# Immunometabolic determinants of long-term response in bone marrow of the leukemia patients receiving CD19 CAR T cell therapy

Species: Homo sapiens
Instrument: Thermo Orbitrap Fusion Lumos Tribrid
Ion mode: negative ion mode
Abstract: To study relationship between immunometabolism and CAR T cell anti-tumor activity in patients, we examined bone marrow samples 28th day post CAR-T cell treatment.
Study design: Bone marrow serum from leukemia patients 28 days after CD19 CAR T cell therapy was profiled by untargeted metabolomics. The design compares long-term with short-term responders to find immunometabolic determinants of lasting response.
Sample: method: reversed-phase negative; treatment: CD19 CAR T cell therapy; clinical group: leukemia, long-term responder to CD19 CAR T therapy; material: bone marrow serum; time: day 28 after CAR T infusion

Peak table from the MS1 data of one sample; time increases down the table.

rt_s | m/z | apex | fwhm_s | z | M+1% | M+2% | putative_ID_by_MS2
91 | 255.8223 | 1.6e6 | 4 | - | - | - |
91 | 157.0120 | 1.6e6 | 4 | 1 | 6 | - |
91 | 157.8631 | 1.6e6 | 3 | - | - | - |
91 | 257.8193 | 1.5e6 | 4 | - | - | - |
91 | 125.8732 | 1.3e6 | 3 | - | - | - |
92 | 197.8080 | 7.5e6 | 3 | - | - | - |
92 | 195.8111 | 5.9e6 | 3 | - | - | - |
92 | 116.9285 | 4.5e6 | 49 | - | - | - |
92 | 199.8050 | 3.4e6 | 3 | 1 | 3 | 22 |
94 | 293.9620 | 2.7e6 | 6 | - | - | - |
94 | 283.9330 | 1.8e6 | 6 | 1 | 5 | 30 |
94 | 435.0612 | 1.4e6 | 5 | 1 | 14 | - |
94 | 465.9906 | 1.2e6 | 5 | 1 | 25 | 5 |
95 | 195.0448 | 7.7e7 | 6 | 1 | 7 | 2 |
95 | 413.0792 | 4.3e6 | 5 | 1 | 14 | 5 |
95 | 194.0389 | 2.3e6 | 5 | - | - | - |
95 | 444.0088 | 2.3e6 | 5 | 1 | 17 | 6 |
95 | 114.0276 | 2.1e6 | 5 | 1 | 6 | - |
95 | 435.0140 | 1.6e6 | 5 | 1 | 19 | 6 |
95 | 572.2800 | 1.3e6 | 4 | 1 | 27 | - | C22H38N9O9-
95 | 256.9721 | 1.3e6 | 6 | 1 | 6 | - |
95 | 409.0542 | 2.2e6 | 5 | 1 | 13 | 5 |
95 | 113.0214 | 1.7e6 | 4 | - | - | - |
97 | 191.0200 | 2.0e7 | 6 | 1 | 7 | 1 |
97 | 151.0263 | 2.3e6 | 2 | - | - | - |
97 | 111.0088 | 1.2e6 | 6 | - | - | - |
99 | 243.0622 | 4.9e6 | 3 | 1 | 10 | - |
99 | 279.0388 | 4.0e6 | 3 | 1 | 10 | 31 |
99 | 429.0304 | 1.8e6 | 3 | 1 | 20 | - |
100 | 128.0353 | 2.0e7 | 2 | 1 | 6 | - |
100 | 180.0667 | 7.5e6 | 2 | 1 | 10 | - |
100 | 383.1224 | 4.0e6 | 2 | 1 | 20 | - | Tyrosine, C9H11NO3 [2M+Na-2H]-
100 | 248.0541 | 2.1e6 | 3 | 1 | 13 | - | C10H11NNaO5-
100 | 357.0552 | 1.9e6 | 2 | 1 | 11 | - |
100 | 334.0049 | 1.5e6 | 3 | 1 | 15 | - |
100 | 238.0253 | 1.3e6 | 3 | 1 | 9 | 35 |
100 | 372.1048 | 1.2e6 | 2 | - | - | - |
101 | 112.9856 | 1.0e8 | 6 | 1 | 2 | - |
101 | 248.9604 | 3.1e6 | 4 | 1 | 5 | - |
101 | 226.9785 | 2.0e6 | 4 | - | - | - |
103 | 273.8272 | 1.5e6 | 6 | - | - | - |
103 | 275.8241 | 1.4e6 | 5 | 1 | 4 | 30 |
103 | 198.9363 | 4.0e6 | 14 | - | - | - |
103 | 235.9262 | 1.9e6 | 13 | 1 | 4 | - |
106 | 197.8080 | 4.6e6 | 11 | 1 | 2 | 48 |
106 | 195.8111 | 3.8e6 | 11 | - | - | - |
108 | 121.0443 | 1.1e8 | 4 | 1 | 5 | 1 |
108 | 265.0780 | 9.9e6 | 4 | 1 | 9 | 2 |
108 | 296.0077 | 4.7e6 | 4 | - | - | - |
108 | 305.0235 | 4.0e6 | 4 | 1 | 10 | 7 |
108 | 327.0055 | 1.8e6 | 4 | 1 | 12 | 6 |
108 | 220.9696 | 1.2e6 | 4 | 1 | 9 | 6 |
108 | 281.8860 | 5.8e6 | 4 | 1 | 4 | 94 |
108 | 245.9093 | 3.1e6 | 5 | 1 | 3 | 61 |
108 | 240.9939 | 3.1e6 | 5 | 1 | 5 | 5 |
108 | 120.0386 | 2.2e6 | 4 | - | - | - |
108 | 285.8800 | 1.8e6 | 4 | 1 | 4 | 10 |
108 | 271.9233 | 1.2e6 | 5 | - | - | - |
109 | 228.9771 | 2.5e6 | 6 | 1 | 3 | 9 |
110 | 265.9668 | 1.3e6 | 7 | 1 | 7 | - |
114 | 257.8192 | 1.3e6 | 12 | - | - | - |
114 | 255.8223 | 1.4e6 | 12 | - | - | - |
116 | 205.8397 | 1.4e6 | 9 | 1 | 3 | 95 |
116 | 204.8928 | 1.3e6 | 13 | - | - | - |
124 | 284.0254 | 3.1e6 | 5 | 1 | 9 | 7 |
124 | 289.9820 | 1.3e6 | 5 | 1 | 10 | 13 |
128 | 197.8081 | 1.5e6 | 20 | 1 | 3 | 49 |
174 | 116.9286 | 2.2e6 | 3 | - | - | - |
241 | 115.0401 | 1.3e6 | 12 | 1 | 6 | - |
249 | 319.0132 | 2.9e6 | 9 | 1 | 12 | 7 |
249 | 318.0102 | 2.3e6 | 9 | - | - | - |
305 | 198.9364 | 1.0e7 | 94 | - | - | - |
305 | 172.9373 | 1.5e6 | 220 | - | - | - |
312 | 170.9416 | 1.8e6 | 94 | - | - | - |
344 | 117.0557 | 8.3e6 | 3 | 1 | 6 | 1 | C5H9O3-
346 | 203.0823 | 4.2e7 | 2 | 1 | 12 | 1 | C11H11N2O2-
346 | 429.1543 | 1.1e7 | 2 | 1 | 24 | 3 | C22H22N4NaO4-
346 | 470.6685 | 7.6e6 | 2 | 2 | 42 | - |
346 | 271.0698 | 5.1e6 | 3 | 1 | 13 | 1 | C12H12N2NaO4-
346 | 357.0206 | 5.0e6 | 3 | 1 | 18 | 7 |
346 | 407.1724 | 4.6e6 | 2 | 1 | 23 | - | C22H23N4O4-
346 | 515.1049 | 4.3e6 | 2 | 1 | 34 | 8 |
346 | 673.1898 | 4.3e6 | 2 | 1 | 43 | 12 |
346 | 942.3438 | 3.8e6 | 3 | 1 | 45 | 13 |
346 | 116.0505 | 1.8e6 | 2 | - | - | - |
346 | 481.6594 | 1.6e6 | 2 | 2 | 42 | - |
346 | 655.2266 | 1.5e6 | 2 | 1 | 35 | - |
346 | 261.0410 | 1.5e6 | 2 | 1 | 12 | 33 |
352 | 179.0575 | 4.7e6 | 2 | 1 | 7 | - |
352 | 181.0507 | 3.5e6 | 3 | 1 | 10 | - |
354 | 188.9864 | 3.0e6 | 5 | 1 | 7 | 4 | C6H5O5S-
362 | 166.1325 | 1.4e6 | 3 | 1 | 6 | - |
363 | 903.4697 | 4.3e6 | 2 | 1 | 49 | 14 |
379 | 601.7774 | 7.1e7 | 2 | 2 | 63 | - |
379 | 612.7676 | 8.9e6 | 2 | 2 | 65 | - |
379 | 1204.5597 | 6.9e6 | 2 | 1 | 61 | 23 |
379 | 632.7409 | 3.7e6 | 2 | 2 | 57 | - |
379 | 628.2332 | 1.7e6 | 2 | 2 | 97 | - |
379 | 623.7588 | 1.2e6 | 2 | 2 | 57 | - |
379 | 673.8039 | 1.6e7 | 3 | 2 | 69 | - |
379 | 684.7947 | 1.8e6 | 3 | 2 | 67 | - |
380 | 1018.4965 | 1.3e7 | 2 | 1 | 52 | 15 |
380 | 172.9914 | 6.8e6 | 4 | 1 | 6 | 4 |
380 | 630.2881 | 6.5e6 | 2 | 2 | 64 | - |
380 | 1040.4785 | 1.3e6 | 2 | 1 | 58 | - |
381 | 766.8358 | 3.4e6 | 2 | 2 | 75 | - |
383 | 129.0557 | 1.1e7 | 3 | 1 | 6 | 1 | C6H9O3-
383 | 731.3180 | 2.1e8 | 3 | 2 | 73 | - |
383 | 742.3073 | 2.4e7 | 3 | 2 | 67 | - |
383 | 762.2809 | 8.5e6 | 3 | 2 | 79 | - |
383 | 757.7727 | 5.1e6 | 3 | 2 | 111 | - |
383 | 753.2985 | 4.4e6 | 3 | 2 | 57 | - |
383 | 750.2911 | 2.8e6 | 3 | 2 | 65 | - |
383 | 761.7833 | 2.3e6 | 3 | - | - | - |
383 | 773.2719 | 2.1e6 | 3 | 2 | 70 | - |
383 | 768.7639 | 1.6e6 | 3 | 2 | 91 | - |
383 | 781.2788 | 1.5e6 | 2 | 2 | 91 | - |
383 | 1463.6382 | 1.4e6 | 2 | 1 | 78 | 31 |
383 | 761.2824 | 1.4e6 | 3 | - | - | - |
386 | 263.1036 | 9.6e6 | 3 | 1 | 14 | - | Phenylacetylglutamine, C13H16N2O4 [M-H]-
389 | 747.3691 | 1.2e6 | 2 | 1 | 38 | 10 | C34H51N8O11-
390 | 806.8195 | 4.4e7 | 2 | 2 | 80 | - |
390 | 817.8095 | 5.3e6 | 2 | 2 | 74 | - |
390 | 837.7830 | 1.5e6 | 3 | 2 | 91 | - |
390 | 833.2751 | 1.4e6 | 2 | 2 | 100 | - |
392 | 771.3005 | 5.5e6 | 3 | 2 | 76 | - |
394 | 757.8305 | 3.5e6 | 2 | 2 | 81 | - |
394 | 649.2848 | 1.8e6 | 2 | 1 | 33 | - |
396 | 544.2033 | 1.8e6 | 3 | 2 | 52 | - |
396 | 197.0432 | 1.7e6 | 4 | 1 | 7 | - |
397 | 129.0557 | 2.6e7 | 4 | 1 | 7 | 1 | C6H9O3-
399 | 212.0023 | 1.5e7 | 4 | 1 | 8 | 4 | C8H6NO4S-
400 | 311.1403 | 1.0e7 | 2 | 1 | 19 | 2 |
401 | 595.7536 | 3.7e6 | 3 | 2 | 60 | - |
402 | 523.7262 | 3.4e6 | 2 | 2 | 49 | - |
402 | 1048.4598 | 2.2e6 | 2 | 1 | 55 | 16 |
402 | 552.2370 | 1.3e6 | 2 | 2 | 57 | - |
404 | 563.2110 | 4.1e6 | 2 | 2 | 59 | - |
405 | 653.2673 | 2.4e7 | 2 | 2 | 68 | - |
405 | 664.2578 | 3.4e6 | 2 | 2 | 56 | - |
405 | 862.3955 | 3.0e6 | 2 | 1 | 45 | 14 |
408 | 969.3598 | 3.5e6 | 3 | 1 | 50 | 16 |
408 | 484.1764 | 1.2e6 | 3 | 2 | 53 | - |
409 | 740.2904 | 2.7e6 | 2 | 1 | 38 | 10 | C34H42N7O12-
411 | 173.0819 | 1.4e6 | 4 | 1 | 9 | - | C8H13O4-
413 | 759.3689 | 2.5e6 | 2 | 1 | 41 | 9 | C35H51N8O11-
413 | 855.3172 | 4.3e6 | 3 | 1 | 41 | 13 |
413 | 728.7689 | 1.4e6 | 3 | 2 | 70 | - |
421 | 317.1144 | 1.3e6 | 2 | 1 | 17 | - |
422 | 661.2541 | 5.4e7 | 2 | 2 | 69 | - |
422 | 672.2444 | 6.6e6 | 2 | 2 | 78 | - |
422 | 255.0874 | 3.6e6 | 3 | 1 | 13 | - | C12H15O6-
422 | 1323.5131 | 2.7e6 | 2 | 1 | 72 | 31 |
422 | 687.7097 | 1.6e6 | 2 | 2 | 93 | - |
422 | 692.2178 | 1.5e6 | 2 | 2 | 84 | - |
422 | 683.2356 | 1.3e6 | 2 | 2 | 67 | - |
425 | 235.9261 | 3.7e6 | 179 | - | - | - |
425 | 204.0665 | 3.7e6 | 3 | 1 | 17 | - |
426 | 696.7731 | 3.3e8 | 2 | 2 | 74 | - |
426 | 707.7624 | 3.1e7 | 3 | 2 | 62 | - |
426 | 1394.5499 | 1.5e7 | 2 | 1 | 76 | 30 |
426 | 723.2281 | 8.3e6 | 3 | 2 | 98 | - |
426 | 178.2974 | 6.9e6 | 4 | - | - | - |
426 | 718.7540 | 4.6e6 | 3 | 2 | 64 | - |
426 | 715.7460 | 3.3e6 | 3 | 2 | 79 | - |
426 | 727.7362 | 3.0e6 | 3 | 2 | 66 | - |
426 | 171.0663 | 2.8e6 | 3 | 1 | 7 | - | C8H11O4-
426 | 718.7277 | 2.0e6 | 3 | 2 | 93 | - |
426 | 351.1109 | 1.9e6 | 2 | 2 | 51 | - |
426 | 734.2194 | 1.8e6 | 3 | 2 | 115 | - |
426 | 1395.0513 | 1.7e6 | 2 | 1 | 33 | - |
426 | 738.7272 | 1.6e6 | 2 | 2 | 52 | - |
426 | 151.0708 | 1.3e6 | 42 | - | - | - |
429 | 317.1144 | 1.5e6 | 3 | 1 | 17 | - |
433 | 617.7379 | 1.1e8 | 3 | 2 | 66 | - |
433 | 1236.4802 | 1.9e7 | 2 | 1 | 60 | 24 |
433 | 628.7281 | 1.2e7 | 3 | 2 | 61 | - |
433 | 648.7016 | 4.1e6 | 3 | 2 | 64 | - |
433 | 644.1935 | 3.1e6 | 3 | 2 | 85 | - |
433 | 639.7194 | 2.7e6 | 3 | 2 | 67 | - |
433 | 636.7116 | 1.7e6 | 2 | 2 | 53 | - |
433 | 1258.4619 | 1.6e6 | 3 | 1 | 70 | 26 |
437 | 187.0976 | 2.9e6 | 3 | 1 | 9 | - | C9H15O4-
442 | 187.0070 | 2.7e7 | 3 | 1 | 7 | 5 | C7H7O4S-
455 | 385.1690 | 2.6e6 | 5 | 1 | 20 | 6 |
457 | 174.9561 | 2.1e6 | 205 | - | - | - |
462 | 201.1132 | 2.1e6 | 3 | 1 | 10 | - | C10H17O4-
467 | 407.2078 | 2.8e6 | 3 | 1 | 22 | - | Hydrocortisone, C21H30O5 [M+HCOO]-
468 | 215.0019 | 1.5e6 | 5 | 1 | 9 | - | C8H7O5S-
470 | 527.2135 | 1.4e6 | 2 | 1 | 25 | - | C25H35O12-
471 | 583.2563 | 1.8e7 | 2 | 1 | 38 | 8 |
471 | 605.2387 | 1.7e6 | 2 | 1 | 40 | - |
474 | 253.1346 | 1.3e6 | 2 | 1 | 18 | - |
476 | 199.0071 | 2.2e6 | 4 | 1 | 10 | - |
479 | 259.0010 | 1.3e6 | 54 | - | - | - |
479 | 228.9906 | 1.4e6 | 10 | - | - | - |
482 | 387.1846 | 3.5e6 | 3 | 1 | 21 | 5 | C19H31O6S-
483 | 215.1288 | 1.3e6 | 3 | 1 | 11 | - |
491 | 613.3598 | 5.5e6 | 3 | 1 | 36 | 7 | C32H53O11-
492 | 242.1762 | 7.6e6 | 2 | 1 | 13 | - | C13H24NO3-
493 | 383.1533 | 3.2e6 | 3 | 1 | 21 | 5 |
494 | 353.1606 | 3.5e6 | 2 | 1 | 20 | - | C18H25O7-
495 | 567.3175 | 2.8e6 | 3 | 1 | 34 | - |
496 | 279.0071 | 2.1e6 | 5 | 1 | 7 | - |
496 | 245.0489 | 1.3e6 | 4 | 1 | 11 | - | C10H13O5S-
497 | 511.2914 | 1.6e6 | 2 | - | - | - | C27H43O9-
498 | 464.3019 | 2.7e7 | 2 | 1 | 28 | 5 | C26H42NO6-
498 | 532.2895 | 1.8e6 | 2 | 1 | 36 | - |
499 | 448.3072 | 1.2e7 | 2 | 1 | 28 | 5 |
502 | 239.0925 | 6.6e6 | 2 | 1 | 12 | - | C12H15O5-
502 | 246.9811 | 4.2e6 | 5 | 1 | 5 | - |
503 | 627.3757 | 2.2e6 | 4 | 1 | 38 | - | C33H55O11-
503 | 229.1445 | 1.8e6 | 2 | - | - | - |
505 | 465.2497 | 1.5e6 | 4 | 1 | 33 | - | C25H37O8-
505 | 313.1196 | 1.4e6 | 2 | - | - | - |
505 | 264.9914 | 3.4e6 | 5 | 1 | 6 | - |
505 | 218.9884 | 1.2e6 | 6 | - | - | - |
508 | 296.9980 | 2.6e6 | 4 | - | - | - |
509 | 215.0512 | 1.3e6 | 2 | - | - | - |
510 | 581.2408 | 4.0e6 | 3 | 1 | 38 | - |
510 | 497.2758 | 1.4e6 | 3 | - | - | - | C26H41O9-
513 | 278.9878 | 1.4e6 | 5 | - | - | - |
514 | 213.0226 | 1.6e6 | 4 | - | - | - | C9H9O4S-
515 | 540.3309 | 7.4e6 | 64 | 1 | 28 | - |
515 | 566.3464 | 6.1e6 | 64 | 1 | 30 | - | LPC 18:1, C26H52NO7P [M+HCOO]-
516 | 207.1026 | 1.6e6 | 3 | - | - | - |
517 | 528.2638 | 2.1e6 | 6 | 1 | 31 | - |
517 | 480.3098 | 2.3e6 | 62 | 1 | 26 | - | C23H47NO7P-
517 | 506.3252 | 1.7e6 | 64 | - | - | - |
519 | 240.9906 | 3.0e6 | 4 | - | - | - |
519 | 556.3252 | 2.5e6 | 4 | 1 | 29 | - |
519 | 193.0870 | 1.2e6 | 4 | - | - | - |
520 | 291.0074 | 1.8e6 | 44 | 1 | 9 | - |
521 | 243.1602 | 1.7e6 | 3 | - | - | - |
522 | 283.0009 | 1.2e6 | 48 | - | - | - |
522 | 256.9854 | 4.5e6 | 3 | - | - | - |
522 | 369.1740 | 1.2e6 | 5 | 1 | 20 | - |
523 | 258.9812 | 1.4e6 | 5 | - | - | - |
523 | 589.3036 | 2.8e6 | 2 | 1 | 38 | - |
524 | 591.3188 | 1.5e6 | 3 | 1 | 45 | - |
524 | 305.0035 | 1.4e6 | 35 | - | - | - |
525 | 407.2804 | 3.4e7 | 2 | 1 | 27 | 4 | C24H39O5-
525 | 453.2861 | 7.0e6 | 2 | 1 | 26 | - | cholic acid, C24H40O5 [M+HCOO]-
525 | 475.2678 | 3.0e6 | 2 | 1 | 26 | - |
525 | 253.1445 | 1.8e6 | 2 | - | - | - |
525 | 209.1546 | 1.5e6 | 2 | - | - | - |
527 | 356.9987 | 1.7e6 | 45 | - | - | - |
527 | 320.9981 | 1.5e6 | 24 | - | - | - |
527 | 300.9919 | 1.4e6 | 38 | - | - | - |
530 | 391.2854 | 6.7e6 | 2 | 1 | 28 | - |
530 | 437.2913 | 5.5e6 | 2 | 1 | 29 | - |
530 | 323.0136 | 2.0e6 | 51 | - | - | - |
530 | 448.3071 | 8.4e7 | 3 | 1 | 29 | 5 | C26H42NO5-
530 | 516.2943 | 4.9e6 | 3 | 1 | 31 | - |
530 | 548.2320 | 2.3e6 | 3 | 1 | 40 | - |
530 | 314.9887 | 2.3e6 | 3 | - | - | - |
530 | 413.2007 | 1.4e6 | 5 | 1 | 30 | - |
530 | 337.0293 | 1.3e6 | 38 | - | - | - |
532 | 274.9759 | 3.0e6 | 2 | - | - | - |
535 | 379.0009 | 1.3e6 | 51 | - | - | - |
537 | 293.1760 | 5.4e6 | 2 | 1 | 18 | - |
537 | 236.1054 | 2.1e6 | 2 | - | - | - |
537 | 369.1740 | 1.9e6 | 5 | 1 | 22 | - |
537 | 221.1547 | 1.3e6 | 2 | - | - | - |
538 | 207.1390 | 4.9e6 | 5 | 1 | 14 | - |
539 | 514.2845 | 3.9e6 | 4 | 1 | 29 | - |
539 | 374.9893 | 1.2e6 | 26 | - | - | - |
539 | 355.0198 | 1.9e6 | 54 | - | - | - |
539 | 247.0000 | 1.5e6 | 35 | - | - | - |
541 | 267.1237 | 7.7e6 | 3 | 1 | 15 | - | C14H19O5-
541 | 311.2230 | 2.2e6 | 3 | - | - | - |
542 | 374.2449 | 3.7e6 | 3 | 1 | 22 | - |
542 | 420.2509 | 1.8e6 | 3 | - | - | - |
542 | 507.2237 | 8.3e6 | 3 | 1 | 31 | - | C26H35O10-
542 | 308.9981 | 1.7e6 | 55 | - | - | - |
543 | 481.2810 | 2.7e6 | 3 | 1 | 30 | - | C26H41O8-
546 | 376.2258 | 1.2e6 | 3 | - | - | - |
546 | 341.0040 | 2.0e6 | 78 | - | - | - |
546 | 322.9943 | 1.4e6 | 29 | - | - | - |
549 | 239.1289 | 1.5e6 | 2 | - | - | - | C13H19O4-
552 | 355.0005 | 1.3e6 | 30 | - | - | - |
555 | 293.1760 | 2.3e6 | 2 | - | - | - | C17H25O4-
555 | 313.2387 | 1.6e6 | 4 | - | - | - | C18H33O4-
556 | 194.0822 | 6.2e6 | 2 | - | - | - |
556 | 430.2967 | 1.8e6 | 2 | - | - | - |
558 | 311.1689 | 2.9e6 | 44 | - | - | - | C17H27O3S-
560 | 313.2387 | 1.7e6 | 3 | - | - | - |
560 | 397.2234 | 1.3e6 | 3 | - | - | - | C21H33O7-
561 | 805.5785 | 1.6e6 | 19 | - | - | - |
563 | 391.2854 | 6.5e7 | 3 | 1 | 27 | 4 |
563 | 437.2912 | 4.2e7 | 3 | 1 | 27 | 4 |
563 | 783.5784 | 3.2e7 | 2 | 1 | 53 | 15 |
563 | 459.2733 | 8.0e6 | 3 | 1 | 29 | - |
563 | 1148.8479 | 1.2e6 | 2 | 1 | 74 | - |
564 | 539.2163 | 2.6e6 | 3 | - | - | - |
564 | 540.2155 | 2.4e6 | 3 | 1 | 54 | - |
565 | 229.0540 | 1.7e6 | 8 | - | - | - | C10H13O4S-
566 | 554.3465 | 1.9e6 | 15 | - | - | - |
570 | 447.2756 | 1.7e6 | 2 | - | - | - |
571 | 378.2414 | 1.5e6 | 4 | - | - | - |
571 | 498.2629 | 1.3e6 | 2 | - | - | - | LPE 20:5, C25H42NO7P [M-H]-
577 | 315.2543 | 2.2e6 | 2 | - | - | - |
581 | 450.2626 | 3.3e6 | 3 | 1 | 22 | - | LPE 16:1, C21H42NO7P [M-H]-
583 | 586.3157 | 2.5e6 | 3 | 1 | 31 | - | LPC 20:5, C28H48NO7P [M+HCOO]-
584 | 449.2550 | 3.8e6 | 3 | - | - | - |
585 | 239.0674 | 5.5e6 | 2 | - | - | - | C10H11N2O5-
585 | 500.2785 | 2.5e6 | 2 | - | - | - |
586 | 311.2230 | 1.2e7 | 2 | 1 | 18 | - |
586 | 562.3153 | 2.5e6 | 7 | 1 | 27 | - | LPC 18:3, C26H48NO7P [M+HCOO]-
587 | 476.2785 | 4.4e6 | 3 | 1 | 28 | - | LPE 18:2, C23H44NO7P [M-H]-
587 | 429.3013 | 3.0e6 | 3 | 1 | 31 | - |
588 | 524.2784 | 1.0e7 | 3 | 1 | 30 | - | LPE 22:6, C27H44NO7P [M-H]-
588 | 512.2995 | 5.8e6 | 4 | 1 | 27 | - | LPC 14:0, C22H46NO7P [M+HCOO]-
588 | 452.2789 | 1.6e6 | 4 | 1 | 22 | - |
588 | 431.3170 | 1.8e6 | 2 | - | - | - |
591 | 500.2785 | 2.5e7 | 2 | 1 | 28 | - |
591 | 453.3226 | 2.7e6 | 2 | - | - | - |
591 | 233.1547 | 2.4e6 | 3 | - | - | - |
593 | 476.2784 | 6.1e7 | 2 | 1 | 25 | 5 | LPE 18:2, C23H44NO7P [M-H]-
593 | 544.2662 | 2.5e6 | 2 | 1 | 27 | - |
593 | 576.2038 | 1.4e6 | 3 | - | - | - |
594 | 453.3226 | 4.1e6 | 2 | 1 | 23 | - | C26H45O6-
594 | 742.5399 | 1.9e6 | 83 | - | - | - |
594 | 221.1547 | 1.6e6 | 2 | - | - | - |
597 | 526.2942 | 2.0e6 | 3 | - | - | - | LPE 22:5, C27H46NO7P [M-H]-
599 | 538.3153 | 1.1e7 | 5 | 1 | 30 | - |
599 | 478.2941 | 3.2e6 | 4 | 1 | 26 | - | C23H45NO7P-
603 | 803.5644 | 1.1e7 | 87 | - | - | - |
603 | 612.3314 | 5.0e6 | 4 | 1 | 36 | 7 | LPC 22:6, C30H50NO7P [M+HCOO]-
603 | 826.5610 | 2.3e6 | 73 | 1 | 53 | - |
603 | 830.5910 | 6.6e6 | 87 | 1 | 44 | - | C43H82NO8P [M+CH3COO]-
603 | 855.5953 | 1.8e6 | 86 | 1 | 69 | - |
605 | 802.5608 | 2.4e7 | 87 | - | - | - | C42H80NO8P [M+HCOO]-
605 | 804.5736 | 8.3e6 | 86 | 1 | 40 | 11 |
605 | 828.5764 | 7.9e6 | 90 | 1 | 48 | - |
606 | 502.2943 | 3.9e6 | 2 | 1 | 27 | - | LPE 20:3, C25H46NO7P [M-H]-
606 | 367.1584 | 1.4e7 | 13 | 1 | 22 | 5 |
608 | 526.2942 | 1.4e6 | 2 | - | - | - | LPE 22:5, C27H46NO7P [M-H]-
609 | 588.3312 | 2.4e7 | 4 | 1 | 32 | 7 | LPC 20:4, C28H50NO7P [M+HCOO]-
609 | 528.3097 | 5.4e6 | 4 | 1 | 27 | - | C27H47NO7P-
609 | 854.5917 | 3.6e6 | 89 | - | - | - | PC 38:4, C46H84NO8P [M+HCOO]-
612 | 452.2787 | 1.2e7 | 3 | 1 | 23 | - | LPE 16:0, C21H44NO7P [M-H]-
612 | 478.2942 | 1.2e6 | 3 | 1 | 27 | - |
614 | 250.1448 | 1.0e7 | 2 | 1 | 15 | - |
616 | 489.3588 | 2.1e6 | 3 | 1 | 32 | - |
617 | 564.3308 | 6.9e7 | 5 | 1 | 31 | 7 |
617 | 554.3023 | 1.5e6 | 5 | 1 | 34 | 31 |
617 | 712.2622 | 1.3e6 | 6 | - | - | - |
618 | 504.3098 | 1.7e7 | 6 | 1 | 27 | 5 | C25H47NO7P-
618 | 632.3190 | 1.9e6 | 6 | 1 | 34 | - | C28H52NNaO11P-
618 | 1083.6637 | 1.6e6 | 4 | 1 | 60 | - |
618 | 713.2617 | 1.3e6 | 5 | 1 | 53 | - |
620 | 311.1689 | 3.2e6 | 32 | - | - | - | C17H27O3S-
621 | 478.2941 | 1.4e7 | 4 | 1 | 26 | 4 | LPE 18:1, C23H46NO7P [M-H]-
621 | 365.2696 | 3.1e6 | 3 | 1 | 28 | - | C22H37O4-
623 | 341.1970 | 1.8e6 | 2 | - | - | - | C18H29O6-
623 | 249.1496 | 1.7e6 | 3 | - | - | - | C15H21O3-
626 | 537.4163 | 1.3e6 | 3 | - | - | - |
627 | 568.3621 | 2.0e7 | 15 | 1 | 31 | 6 |
628 | 365.2696 | 1.5e6 | 3 | - | - | - |
629 | 508.3410 | 5.5e6 | 15 | 1 | 29 | - | C25H51NO7P-
633 | 298.9431 | 6.4e6 | 15 | - | - | - |
637 | 517.3900 | 1.6e6 | 2 | - | - | - |
640 | 441.3590 | 1.5e6 | 2 | - | - | - |
641 | 465.3588 | 2.5e6 | 3 | 1 | 32 | - |
645 | 391.2855 | 1.6e6 | 3 | - | - | - |
645 | 509.3848 | 1.3e6 | 6 | 1 | 31 | - |
646 | 590.3470 | 2.1e6 | 10 | 1 | 27 | - | LPC 20:3, C28H52NO7P [M+HCOO]-
646 | 431.3171 | 1.3e6 | 3 | - | - | - |
647 | 535.4007 | 1.6e6 | 16 | - | - | - |
647 | 489.3587 | 1.3e6 | 8 | - | - | - |
649 | 369.1740 | 4.5e6 | 22 | 1 | 21 | - |
649 | 391.2855 | 1.7e6 | 3 | - | - | - |
651 | 443.3172 | 1.3e6 | 8 | - | - | - |
654 | 465.3588 | 1.7e6 | 8 | 1 | 32 | - |
657 | 510.2532 | 1.5e6 | 31 | - | - | - |
659 | 439.3434 | 2.0e6 | 4 | 1 | 27 | - | C26H47O5-
662 | 379.1582 | 3.3e6 | 2 | - | - | - |
662 | 411.3485 | 1.7e6 | 3 | - | - | - |
662 | 134.8946 | 1.8e6 | 7 | - | - | - |
665 | 421.3329 | 1.5e6 | 6 | 1 | 27 | - |
665 | 419.3172 | 1.2e6 | 4 | - | - | - |
665 | 359.2076 | 3.7e6 | 7 | 1 | 22 | - | C18H31O7-
665 | 429.1954 | 3.0e6 | 3 | - | - | - |
666 | 173.0455 | 4.9e6 | 7 | - | - | - | C7H9O5-
666 | 143.0714 | 2.1e6 | 4 | - | - | - |
666 | 245.1030 | 1.8e6 | 7 | - | - | - |
666 | 489.3586 | 1.2e6 | 3 | - | - | - |
667 | 517.3900 | 2.3e6 | 6 | 1 | 35 | - |
668 | 445.3328 | 9.2e6 | 5 | 1 | 29 | - | C28H45O4-
668 | 463.3434 | 1.8e6 | 9 | 1 | 31 | - |
674 | 537.4161 | 1.8e7 | 3 | 1 | 37 | - | C32H57O6-
674 | 559.3981 | 1.7e6 | 4 | 1 | 44 | - |
675 | 391.0012 | 2.2e6 | 108 | - | - | - |
675 | 467.3744 | 8.7e6 | 6 | 1 | 32 | 5 | C28H51O5-
675 | 539.4314 | 5.8e6 | 3 | 1 | 32 | - |
676 | 573.4525 | 2.1e6 | 3 | 1 | 45 | - |
677 | 182.9884 | 2.3e6 | 33 | - | - | - | C3HF6O2-
681 | 467.3744 | 4.5e6 | 4 | 1 | 27 | - | C28H51O5-
681 | 447.3484 | 3.6e6 | 8 | 1 | 34 | - |
